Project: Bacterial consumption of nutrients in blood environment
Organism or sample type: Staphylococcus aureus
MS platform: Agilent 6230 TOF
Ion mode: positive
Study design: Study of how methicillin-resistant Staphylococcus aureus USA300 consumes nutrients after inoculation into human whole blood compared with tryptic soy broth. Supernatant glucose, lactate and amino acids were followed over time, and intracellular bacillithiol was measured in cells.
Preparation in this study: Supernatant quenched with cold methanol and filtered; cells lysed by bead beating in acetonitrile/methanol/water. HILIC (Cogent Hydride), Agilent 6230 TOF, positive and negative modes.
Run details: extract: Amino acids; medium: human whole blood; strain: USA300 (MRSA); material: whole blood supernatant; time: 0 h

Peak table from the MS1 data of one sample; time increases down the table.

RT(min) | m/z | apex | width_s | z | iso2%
4.15 | 836.445 | 8.7e3 | 17 | - | -
4.15 | 477.328 | 8.1e3 | 15 | - | -
4.16 | 96.044 | 1.4e4 | 10 | - | -
4.16 | 98.996 | 1.3e4 | 18 | - | -
4.16 | 408.339 | 1.0e4 | 12 | - | -
4.18 | 532.401 | 4.7e4 | 105 | 1 | -
4.18 | 457.435 | 1.1e4 | 109 | - | -
4.18 | 926.520 | 8.2e3 | 23 | - | -
4.18 | 702.533 | 7.9e3 | 68 | - | -
4.20 | 151.091 | 2.3e4 | 27 | - | -
4.20 | 472.344 | 8.8e3 | 22 | - | -
4.21 | 1040.442 | 1.6e4 | 194 | - | -
4.21 | 844.527 | 1.5e4 | 28 | 1 | -
4.21 | 372.303 | 9.5e3 | 57 | - | -
4.23 | 828.551 | 4.0e4 | 31 | 1 | -
4.23 | 349.176 | 1.3e4 | 75 | - | -
4.23 | 98.998 | 1.3e4 | 10 | - | -
4.23 | 258.117 | 9.8e3 | 33 | - | -
4.23 | 189.206 | 9.3e3 | 142 | - | -
4.23 | 542.224 | 8.6e3 | 12 | - | -
4.23 | 280.176 | 8.2e3 | 15 | - | -
4.23 | 230.176 | 7.8e3 | 43 | - | -
4.25 | 830.566 | 3.5e4 | 39 | - | -
4.25 | 620.406 | 1.6e4 | 12 | 1 | -
4.25 | 846.540 | 1.3e4 | 33 | - | -
4.25 | 425.356 | 1.2e4 | 98 | - | -
4.25 | 370.296 | 9.1e3 | 14 | - | -
4.26 | 108.042 | 1.6e4 | 92 | - | -
4.26 | 394.251 | 1.5e4 | 136 | - | -
4.26 | 427.346 | 1.1e4 | 9 | - | -
4.26 | 527.434 | 1.1e4 | 161 | - | -
4.26 | 527.244 | 8.8e3 | 6 | - | -
4.26 | 952.392 | 7.7e3 | 181 | - | -
4.28 | 393.251 | 1.5e4 | 12 | - | -
4.28 | 92.071 | 1.4e4 | 145 | - | -
4.28 | 377.209 | 8.1e3 | 9 | - | -
4.30 | 453.347 | 4.7e4 | 11 | 1 | -
4.30 | 371.279 | 8.5e3 | 30 | - | -
4.30 | 835.596 | 7.7e3 | 56 | - | -
4.31 | 526.434 | 2.6e4 | 173 | - | -
4.31 | 802.538 | 2.3e4 | 30 | 1 | -
4.31 | 831.571 | 1.8e4 | 40 | - | -
4.31 | 756.414 | 1.0e4 | 169 | - | -
4.33 | 792.597 | 3.0e4 | 112 | - | -
4.33 | 148.045 | 2.9e4 | 24 | - | -
4.33 | 133.134 | 2.6e4 | 37 | - | -
4.33 | 470.366 | 9.8e3 | 8 | - | -
4.33 | 189.072 | 9.6e3 | 33 | - | -
4.33 | 466.341 | 8.0e3 | 7 | - | -
4.35 | 766.570 | 3.6e4 | 35 | 1 | -
4.35 | 793.581 | 2.2e4 | 57 | - | -
4.35 | 806.062 | 8.1e3 | 13 | - | -
4.36 | 754.537 | 2.3e4 | 49 | 1 | -
4.36 | 841.609 | 1.1e4 | 34 | - | -
4.36 | 490.226 | 1.0e4 | 4 | - | -
4.38 | 795.598 | 2.2e4 | 38 | - | -
4.38 | 862.515 | 1.1e4 | 36 | 1 | -
4.40 | 793.055 | 1.3e4 | 27 | - | -
4.40 | 818.582 | 1.3e4 | 20 | - | -
4.41 | 527.163 | 4.7e4 | 14 | 1 | -
4.41 | 522.208 | 1.9e4 | 14 | - | -
4.43 | 267.082 | 3.4e4 | 8 | - | -
4.43 | 245.101 | 2.3e4 | 10 | - | -
4.43 | 318.190 | 1.2e4 | 14 | - | -
4.43 | 658.510 | 1.1e4 | 194 | - | -
4.43 | 1048.639 | 8.4e3 | 6 | - | -
4.45 | 794.597 | 4.6e4 | 38 | - | -
4.45 | 308.110 | 1.2e4 | 6 | - | -
4.45 | 1024.638 | 1.2e4 | 8 | 1 | -
4.46 | 822.540 | 2.9e4 | 43 | - | -
4.46 | 778.538 | 2.7e4 | 33 | 1 | -
4.46 | 864.523 | 1.0e4 | 45 | - | -
4.48 | 674.307 | 1.5e4 | 35 | - | -
4.48 | 204.128 | 1.0e4 | 29 | - | -
4.50 | 165.106 | 1.0e4 | 10 | - | -
4.50 | 148.096 | 7.8e3 | 8 | - | -
4.50 | 525.288 | 7.8e3 | 9 | - | -
4.51 | 816.597 | 1.2e4 | 65 | - | -
4.51 | 111.061 | 1.2e4 | 14 | - | -
4.51 | 800.430 | 8.9e3 | 30 | - | -
4.53 | 752.521 | 1.4e4 | 29 | - | -
4.53 | 745.566 | 9.3e3 | 33 | - | -
4.55 | 673.303 | 4.1e4 | 33 | - | -
4.55 | 730.539 | 3.3e4 | 26 | 1 | -
4.55 | 330.064 | 1.6e4 | 9 | - | -
4.55 | 865.527 | 1.5e4 | 49 | 1 | -
4.55 | 823.544 | 1.4e4 | 48 | - | -
4.55 | 794.063 | 1.2e4 | 37 | - | -
4.55 | 1133.775 | 1.0e4 | 17 | - | -
4.55 | 470.370 | 9.7e3 | 34 | - | -
4.55 | 316.242 | 8.1e3 | 9 | - | -
4.55 | 675.305 | 7.7e3 | 22 | - | -
4.56 | 393.250 | 1.9e4 | 11 | - | -
4.56 | 878.524 | 1.7e4 | 39 | 1 | 34
4.56 | 136.125 | 1.1e4 | 79 | - | -
4.58 | 144.983 | 4.8e4 | 155 | - | -
4.58 | 134.029 | 3.5e4 | 9 | - | -
4.58 | 965.473 | 8.1e3 | 172 | - | -
4.60 | 769.580 | 2.5e4 | 37 | - | -
4.61 | 732.554 | 3.4e4 | 37 | 1 | -
